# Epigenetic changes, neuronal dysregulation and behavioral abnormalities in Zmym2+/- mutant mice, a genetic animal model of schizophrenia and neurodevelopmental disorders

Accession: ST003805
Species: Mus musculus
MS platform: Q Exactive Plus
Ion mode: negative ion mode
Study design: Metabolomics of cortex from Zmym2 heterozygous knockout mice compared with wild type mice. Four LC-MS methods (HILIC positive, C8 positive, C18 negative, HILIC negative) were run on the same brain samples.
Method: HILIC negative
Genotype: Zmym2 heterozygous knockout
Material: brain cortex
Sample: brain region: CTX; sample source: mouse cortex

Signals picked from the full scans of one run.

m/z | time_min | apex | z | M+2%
281.249 | 1.13 | 3.0e5 | - | -
433.297 | 1.13 | 2.1e5 | 1 | -
153.056 | 1.13 | 1.3e5 | - | -
175.035 | 1.13 | 1.3e5 | - | -
113.024 | 1.13 | 1.2e5 | - | -
185.082 | 1.14 | 1.2e5 | - | -
221.155 | 1.14 | 3.9e5 | - | -
122.976 | 1.14 | 1.2e5 | - | -
99.045 | 1.15 | 1.8e5 | - | -
175.051 | 1.15 | 1.1e5 | - | -
94.981 | 1.15 | 5.1e5 | - | -
129.019 | 1.15 | 3.1e5 | - | -
149.995 | 1.15 | 1.6e5 | - | -
113.061 | 1.15 | 1.1e5 | - | -
109.030 | 1.16 | 1.3e5 | - | -
277.123 | 1.16 | 3.2e5 | - | -
127.004 | 1.16 | 2.4e5 | - | -
242.177 | 1.17 | 4.0e5 | - | -
130.064 | 1.17 | 3.6e5 | - | -
177.047 | 1.17 | 1.5e5 | - | -
87.045 | 1.18 | 1.1e5 | - | -
129.019 | 1.18 | 7.5e5 | - | -
94.981 | 1.19 | 4.9e5 | - | -
127.004 | 1.19 | 3.3e5 | - | -
217.003 | 1.19 | 2.1e5 | - | -
128.055 | 1.19 | 4.8e5 | - | -
111.045 | 1.19 | 1.7e5 | - | -
141.056 | 1.19 | 1.1e5 | - | -
155.010 | 1.20 | 1.0e6 | - | -
97.988 | 1.20 | 8.4e5 | - | -
293.176 | 1.20 | 7.4e5 | - | -
121.030 | 1.20 | 1.3e5 | - | -
405.229 | 1.20 | 2.5e5 | - | -
127.040 | 1.20 | 1.4e5 | - | -
97.030 | 1.20 | 1.3e5 | - | -
123.045 | 1.20 | 1.2e5 | - | -
167.072 | 1.20 | 1.2e5 | - | -
75.009 | 1.21 | 2.3e5 | - | -
137.061 | 1.21 | 1.5e5 | - | -
72.993 | 1.21 | 1.4e5 | - | -
150.032 | 1.21 | 1.6e5 | - | -
128.055 | 1.21 | 5.5e5 | - | -
130.087 | 1.21 | 1.6e5 | - | -
76.970 | 1.22 | 1.1e6 | - | -
204.124 | 1.22 | 1.5e5 | - | -
129.056 | 1.22 | 1.2e5 | - | -
125.036 | 1.23 | 3.1e5 | - | -
100.934 | 1.23 | 3.0e5 | - | -
144.046 | 1.23 | 3.0e5 | - | -
76.970 | 1.24 | 1.2e6 | - | -
127.004 | 1.24 | 3.8e5 | - | -
101.024 | 1.24 | 2.6e5 | - | -
128.055 | 1.25 | 5.6e5 | - | -
75.009 | 1.25 | 2.1e5 | - | -
97.988 | 1.26 | 7.9e5 | - | -
73.030 | 1.26 | 3.4e5 | - | -
127.004 | 1.27 | 4.2e5 | 1 | -
134.047 | 1.27 | 3.4e5 | - | -
125.036 | 1.27 | 3.1e5 | - | -
175.026 | 1.27 | 1.2e5 | - | -
112.052 | 1.28 | 4.3e5 | - | -
71.014 | 1.28 | 7.5e5 | - | -
133.051 | 1.28 | 1.9e5 | - | -
72.993 | 1.28 | 1.6e5 | - | -
97.988 | 1.29 | 8.6e5 | - | -
73.030 | 1.29 | 3.3e5 | 1 | -
75.009 | 1.29 | 2.5e5 | - | -
76.970 | 1.29 | 1.4e6 | - | -
87.009 | 1.29 | 7.2e5 | 1 | -
125.036 | 1.29 | 3.3e5 | - | -
121.041 | 1.30 | 2.3e5 | - | -
95.997 | 1.30 | 2.8e5 | - | -
133.051 | 1.30 | 2.0e5 | - | -
101.024 | 1.31 | 3.9e5 | - | -
123.057 | 1.31 | 1.9e5 | - | -
130.087 | 1.31 | 1.3e5 | - | -
76.970 | 1.31 | 1.1e6 | - | -
128.055 | 1.31 | 9.2e5 | 1 | -
125.036 | 1.31 | 3.5e5 | - | -
99.009 | 1.32 | 1.1e6 | - | -
72.993 | 1.32 | 2.1e5 | - | -
130.058 | 1.33 | 2.1e5 | - | -
129.066 | 1.33 | 1.7e5 | - | -
73.030 | 1.33 | 3.8e5 | - | -
72.993 | 1.33 | 2.3e5 | - | -
87.009 | 1.34 | 7.6e5 | - | -
101.024 | 1.34 | 4.9e5 | - | -
75.009 | 1.34 | 3.6e5 | - | -
133.014 | 1.34 | 2.1e5 | - | -
130.058 | 1.34 | 2.2e5 | - | -
143.035 | 1.34 | 2.0e5 | - | -
117.019 | 1.34 | 1.5e5 | - | -
157.014 | 1.34 | 1.1e5 | - | -
125.036 | 1.35 | 3.8e5 | - | -
150.032 | 1.35 | 2.5e5 | - | -
71.014 | 1.36 | 1.2e6 | - | -
128.055 | 1.36 | 1.1e6 | 1 | -
85.030 | 1.36 | 6.8e5 | - | -
83.014 | 1.36 | 6.7e5 | - | -
205.036 | 1.36 | 6.7e5 | - | -
127.004 | 1.36 | 5.4e5 | - | -
75.009 | 1.36 | 3.9e5 | - | -
165.056 | 1.36 | 3.9e5 | - | -
100.934 | 1.36 | 3.0e5 | - | -
111.009 | 1.36 | 9.4e5 | 1 | -
142.999 | 1.36 | 3.7e5 | 1 | -
123.012 | 1.36 | 2.1e5 | - | -
131.065 | 1.36 | 1.3e5 | - | -
127.015 | 1.36 | 1.2e5 | - | -
71.014 | 1.37 | 1.0e6 | - | -
98.025 | 1.37 | 1.1e5 | - | -
128.055 | 1.37 | 9.7e5 | - | -
85.030 | 1.37 | 7.1e5 | - | -
101.024 | 1.37 | 6.0e5 | - | -
73.030 | 1.37 | 3.9e5 | - | -
95.997 | 1.37 | 2.8e5 | - | -
75.009 | 1.38 | 3.5e5 | - | -
89.024 | 1.40 | 8.2e5 | - | -
95.997 | 1.40 | 3.1e5 | - | -
135.066 | 1.40 | 1.2e5 | - | -
112.052 | 1.40 | 9.3e5 | - | -
85.030 | 1.40 | 7.8e5 | - | -
75.009 | 1.41 | 3.1e5 | - | -
125.036 | 1.41 | 2.6e5 | 1 | -
101.024 | 1.41 | 6.7e5 | - | -
97.988 | 1.42 | 9.3e5 | - | -
246.941 | 1.42 | 1.3e5 | - | -
76.970 | 1.42 | 1.4e6 | - | -
227.202 | 1.42 | 1.3e5 | - | -
134.047 | 1.43 | 9.2e5 | - | -
94.981 | 1.43 | 5.2e5 | - | -
232.925 | 1.43 | 4.0e5 | - | -
85.030 | 1.44 | 7.7e5 | 1 | -
123.012 | 1.44 | 2.2e5 | - | -
296.083 | 1.44 | 2.0e5 | 1 | -
100.934 | 1.44 | 2.3e5 | - | -
134.047 | 1.45 | 1.1e6 | - | -
227.068 | 1.45 | 9.2e5 | - | -
111.016 | 1.45 | 1.3e5 | - | -
146.966 | 1.45 | 5.8e5 | - | -
113.025 | 1.46 | 5.0e5 | - | -
112.052 | 1.47 | 1.3e6 | - | -
112.023 | 1.47 | 1.2e6 | - | -
112.017 | 1.47 | 1.9e5 | - | -
123.056 | 1.47 | 1.9e5 | - | -
135.066 | 1.47 | 1.5e5 | - | -
245.078 | 1.48 | 5.8e5 | 1 | -
184.062 | 1.48 | 1.8e5 | - | -
75.009 | 1.48 | 1.7e5 | - | -
228.071 | 1.48 | 1.1e5 | - | -
71.014 | 1.48 | 9.3e5 | - | -
73.030 | 1.49 | 3.7e5 | - | -
193.072 | 1.49 | 4.0e5 | - | -
132.050 | 1.49 | 1.2e5 | - | -
253.093 | 1.50 | 1.2e5 | - | -
95.997 | 1.51 | 3.0e5 | - | -
123.056 | 1.52 | 2.3e5 | - | -
233.155 | 1.52 | 1.6e5 | 1 | -
292.892 | 1.52 | 1.2e5 | - | -
71.014 | 1.53 | 8.9e5 | - | -
95.997 | 1.53 | 2.8e5 | - | -
85.030 | 1.54 | 6.8e5 | - | -
129.019 | 1.54 | 5.2e5 | - | -
71.014 | 1.54 | 9.8e5 | - | -
97.988 | 1.54 | 8.7e5 | - | -
112.017 | 1.54 | 3.2e5 | - | -
89.025 | 1.55 | 1.1e6 | - | -
151.061 | 1.55 | 6.5e5 | - | -
123.012 | 1.55 | 1.7e5 | - | -
76.970 | 1.55 | 1.1e6 | - | -
85.030 | 1.55 | 7.4e5 | - | -
75.009 | 1.55 | 1.4e5 | - | -
123.056 | 1.57 | 2.3e5 | - | -
89.024 | 1.57 | 1.2e6 | - | -
76.970 | 1.57 | 1.2e6 | - | -
97.988 | 1.57 | 8.3e5 | - | -
71.014 | 1.58 | 1.2e6 | - | -
113.024 | 1.58 | 8.4e5 | - | -
85.030 | 1.58 | 7.2e5 | - | -
149.995 | 1.58 | 1.6e5 | - | -
73.030 | 1.58 | 3.3e5 | - | -
95.997 | 1.59 | 2.9e5 | - | -
123.056 | 1.59 | 2.3e5 | - | -
75.009 | 1.60 | 1.6e5 | - | -
71.014 | 1.60 | 1.3e6 | - | -
255.089 | 1.60 | 1.7e5 | - | -
85.030 | 1.61 | 7.0e5 | - | -
129.019 | 1.61 | 3.5e5 | - | -
123.012 | 1.62 | 2.6e5 | - | -
95.997 | 1.62 | 2.7e5 | - | -
111.009 | 1.62 | 1.5e5 | - | -
131.035 | 1.63 | 2.8e5 | - | -
100.934 | 1.63 | 2.7e5 | - | -
99.009 | 1.63 | 1.7e5 | - | -
129.019 | 1.63 | 3.7e5 | - | -
149.046 | 1.63 | 3.5e5 | - | -
147.030 | 1.64 | 6.4e5 | - | -
94.981 | 1.65 | 5.4e5 | - | -
148.063 | 1.65 | 1.8e5 | - | -
76.970 | 1.65 | 1.4e6 | - | -
163.061 | 1.65 | 1.1e6 | 1 | -
90.986 | 1.65 | 5.9e5 | - | -
123.056 | 1.65 | 2.5e5 | - | -
283.079 | 1.65 | 1.9e5 | - | -
101.024 | 1.66 | 9.6e5 | - | -
117.056 | 1.66 | 2.7e5 | 1 | -
100.040 | 1.66 | 2.1e5 | - | -
129.061 | 1.66 | 1.2e5 | - | -
165.077 | 1.66 | 1.4e6 | 1 | -
223.083 | 1.66 | 3.0e5 | - | -
223.028 | 1.66 | 2.7e5 | - | -
223.102 | 1.67 | 1.9e5 | - | -
87.045 | 1.67 | 1.3e5 | - | -
129.061 | 1.67 | 1.3e5 | - | -
147.066 | 1.68 | 2.5e5 | - | -
124.040 | 1.68 | 2.0e5 | - | -
71.014 | 1.69 | 1.0e6 | - | -
73.030 | 1.69 | 3.9e5 | - | -
101.024 | 1.69 | 9.7e5 | - | -
94.981 | 1.70 | 5.4e5 | - | -
100.934 | 1.70 | 3.4e5 | - | -
100.040 | 1.70 | 2.2e5 | - | -
114.056 | 1.70 | 1.2e5 | - | -
134.047 | 1.70 | 1.3e6 | - | -
137.036 | 1.70 | 1.6e5 | - | -
73.029 | 1.71 | 3.6e5 | - | -
123.056 | 1.71 | 2.3e5 | - | -
258.056 | 1.71 | 1.4e5 | - | -
75.009 | 1.71 | 1.8e5 | - | -
101.024 | 1.73 | 1.0e6 | - | -
122.025 | 1.73 | 5.1e5 | - | -
143.046 | 1.73 | 2.7e5 | - | -
141.039 | 1.73 | 2.2e5 | - | -
94.981 | 1.74 | 4.9e5 | - | -
626.349 | 1.74 | 1.9e5 | - | -
220.083 | 1.74 | 1.2e5 | - | -
124.040 | 1.75 | 3.2e5 | - | -
112.986 | 1.75 | 1.1e5 | - | -
110.021 | 1.75 | 1.1e5 | - | -
95.997 | 1.75 | 3.4e5 | - | -
266.090 | 1.75 | 3.1e5 | - | -
303.030 | 1.75 | 2.1e5 | - | -
73.029 | 1.76 | 3.8e5 | - | -
138.056 | 1.76 | 2.9e5 | - | -
75.009 | 1.76 | 1.7e5 | - | -
133.051 | 1.76 | 1.4e5 | - | -
200.066 | 1.76 | 1.2e5 | - | -
76.970 | 1.76 | 1.2e6 | - | -
602.347 | 1.76 | 2.8e5 | - | -
138.020 | 1.76 | 1.1e5 | - | -
110.976 | 1.76 | 1.1e5 | - | -
123.056 | 1.77 | 3.1e5 | - | -
96.045 | 1.77 | 1.7e5 | - | -
101.024 | 1.77 | 1.1e6 | - | -
73.029 | 1.77 | 3.8e5 | - | -
200.047 | 1.77 | 1.5e5 | - | -
243.434 | 1.77 | 1.1e5 | - | -
83.025 | 1.77 | 1.1e5 | - | -
164.036 | 1.78 | 2.0e5 | - | -
94.030 | 1.78 | 1.9e5 | - | -
244.060 | 1.78 | 7.4e5 | - | -
117.019 | 1.78 | 4.2e5 | - | -
97.988 | 1.79 | 9.7e5 | - | -
122.025 | 1.79 | 7.1e5 | - | -
182.046 | 1.79 | 6.8e5 | - | -
95.997 | 1.79 | 3.6e5 | - | -
488.136 | 1.80 | 2.9e5 | 1 | -
130.944 | 1.80 | 2.5e5 | - | -
94.030 | 1.80 | 1.9e5 | - | -
120.046 | 1.80 | 1.5e5 | - | -
134.047 | 1.80 | 1.1e6 | 1 | -
328.040 | 1.80 | 2.5e5 | - | -
243.427 | 1.80 | 2.2e5 | - | -
122.976 | 1.80 | 1.9e5 | - | -
96.046 | 1.80 | 1.7e5 | - | -
509.114 | 1.80 | 1.6e5 | - | -
122.025 | 1.80 | 7.1e5 | - | -
582.379 | 1.80 | 6.0e5 | 1 | -
480.310 | 1.80 | 3.9e5 | - | -
242.695 | 1.80 | 3.7e5 | - | -
301.021 | 1.80 | 1.1e5 | - | -
580.363 | 1.81 | 9.4e5 | 1 | -
325.066 | 1.81 | 6.3e5 | - | -
381.007 | 1.81 | 2.8e5 | 1 | -
395.023 | 1.81 | 1.6e5 | - | -
116.929 | 1.81 | 1.5e5 | - | -
126.056 | 1.81 | 1.8e5 | - | -
132.030 | 1.81 | 1.8e5 | - | -
162.983 | 1.81 | 1.2e5 | - | -
111.028 | 1.82 | 8.0e5 | 1 | -
108.046 | 1.82 | 4.7e5 | - | -
95.997 | 1.82 | 3.5e5 | - | -
246.070 | 1.82 | 1.7e5 | - | -
347.048 | 1.82 | 2.9e5 | - | -
110.021 | 1.82 | 1.1e5 | - | -
138.056 | 1.83 | 2.6e5 | - | -
94.981 | 1.83 | 5.3e5 | - | -
123.056 | 1.83 | 2.8e5 | - | -
141.039 | 1.83 | 2.6e5 | - | -
243.038 | 1.83 | 1.2e5 | - | -
481.313 | 1.83 | 1.1e5 | - | -
100.934 | 1.84 | 3.3e5 | - | -
200.049 | 1.84 | 1.2e5 | - | -
506.326 | 1.84 | 1.1e5 | - | -
557.322 | 1.84 | 1.1e5 | - | -
73.029 | 1.86 | 3.9e5 | - | -
256.060 | 1.86 | 3.2e5 | - | -
94.981 | 1.86 | 5.7e5 | - | -
130.087 | 1.86 | 1.5e5 | - | -
100.934 | 1.88 | 3.2e5 | - | -
73.030 | 1.88 | 3.8e5 | - | -
75.009 | 1.90 | 1.7e5 | - | -
122.976 | 1.90 | 1.3e5 | - | -
94.981 | 1.90 | 6.3e5 | - | -
100.934 | 1.90 | 2.8e5 | - | -
85.030 | 1.91 | 4.2e5 | - | -
95.997 | 1.91 | 3.3e5 | - | -
155.010 | 1.91 | 1.0e6 | - | -
73.029 | 1.92 | 3.8e5 | - | -
71.014 | 1.93 | 8.9e5 | - | -
182.979 | 1.93 | 2.5e5 | - | -
119.947 | 1.93 | 1.1e5 | - | -
123.012 | 1.94 | 3.3e5 | - | -
155.947 | 1.95 | 6.1e5 | - | -
94.981 | 1.96 | 6.8e5 | - | -
149.995 | 1.96 | 1.5e5 | - | -
97.988 | 1.96 | 8.9e5 | - | -
71.014 | 1.96 | 8.7e5 | - | -
158.912 | 1.96 | 7.0e5 | - | -
173.958 | 1.96 | 4.8e5 | - | -
116.973 | 1.96 | 1.1e5 | - | -
136.937 | 1.97 | 1.3e5 | - | -
85.030 | 1.97 | 4.1e5 | - | -
95.997 | 1.98 | 3.3e5 | - | -
99.006 | 1.98 | 1.6e5 | - | -
101.024 | 1.98 | 1.3e6 | - | -
254.961 | 1.98 | 1.5e5 | - | -
108.996 | 2.00 | 1.1e6 | - | -
90.986 | 2.00 | 6.3e5 | - | -
173.958 | 2.00 | 4.9e5 | - | -
111.020 | 2.00 | 3.7e5 | - | -
100.934 | 2.00 | 2.7e5 | - | -
123.057 | 2.00 | 2.6e5 | 1 | -
97.988 | 2.01 | 1.0e6 | - | -
276.943 | 2.01 | 1.4e5 | - | -
253.093 | 2.02 | 2.7e5 | - | -
119.947 | 2.02 | 1.5e5 | - | -
71.014 | 2.02 | 8.0e5 | - | -
143.992 | 2.02 | 1.3e5 | - | -
173.958 | 2.03 | 5.1e5 | - | -
131.035 | 2.03 | 1.6e5 | - | -
113.022 | 2.03 | 1.1e5 | - | -
146.966 | 2.03 | 8.1e5 | - | -
73.030 | 2.03 | 4.0e5 | - | -
125.047 | 2.03 | 1.3e5 | - | -
95.997 | 2.04 | 3.1e5 | - | -
116.973 | 2.04 | 1.3e5 | - | -
71.014 | 2.04 | 8.7e5 | - | -
183.076 | 2.05 | 2.1e5 | - | -
163.061 | 2.06 | 5.5e5 | - | -
123.056 | 2.06 | 2.6e5 | - | -
115.040 | 2.06 | 1.1e5 | - | -
209.067 | 2.07 | 3.4e5 | - | -
123.012 | 2.07 | 2.5e5 | - | -
100.934 | 2.07 | 2.5e5 | - | -
136.937 | 2.07 | 1.3e5 | - | -
155.947 | 2.07 | 6.6e5 | - | -
305.082 | 2.07 | 2.9e5 | 1 | -
98.025 | 2.07 | 1.2e5 | - | -
123.012 | 2.08 | 2.5e5 | - | -
155.010 | 2.09 | 1.1e6 | - | -
73.029 | 2.09 | 4.0e5 | - | -
95.997 | 2.09 | 3.6e5 | - | -
245.044 | 2.09 | 2.5e5 | - | -
217.049 | 2.09 | 1.3e5 | - | -
75.009 | 2.09 | 1.4e5 | - | -
201.989 | 2.09 | 1.2e5 | - | -
272.062 | 2.10 | 1.5e5 | - | -
97.029 | 2.10 | 1.3e5 | - | -
182.013 | 2.10 | 1.1e5 | - | -
173.958 | 2.11 | 5.2e5 | - | -
155.010 | 2.12 | 1.2e6 | - | -
95.997 | 2.12 | 3.3e5 | - | -
71.014 | 2.12 | 9.3e5 | - | -
134.047 | 2.12 | 9.2e5 | - | -
151.040 | 2.12 | 4.1e5 | - | -
127.015 | 2.12 | 1.2e5 | - | -
85.030 | 2.13 | 4.5e5 | - | -
73.030 | 2.13 | 3.9e5 | - | -
131.035 | 2.13 | 2.7e5 | - | -
136.937 | 2.13 | 1.3e5 | - | -
71.014 | 2.13 | 9.4e5 | 1 | -
119.035 | 2.13 | 6.1e5 | 1 | -
75.009 | 2.13 | 1.4e5 | - | -
100.934 | 2.15 | 2.4e5 | - | -
123.012 | 2.15 | 2.3e5 | - | -
226.063 | 2.15 | 1.6e5 | 1 | -
71.014 | 2.16 | 9.5e5 | - | -
95.997 | 2.16 | 3.4e5 | - | -
114.031 | 2.16 | 1.7e5 | - | -
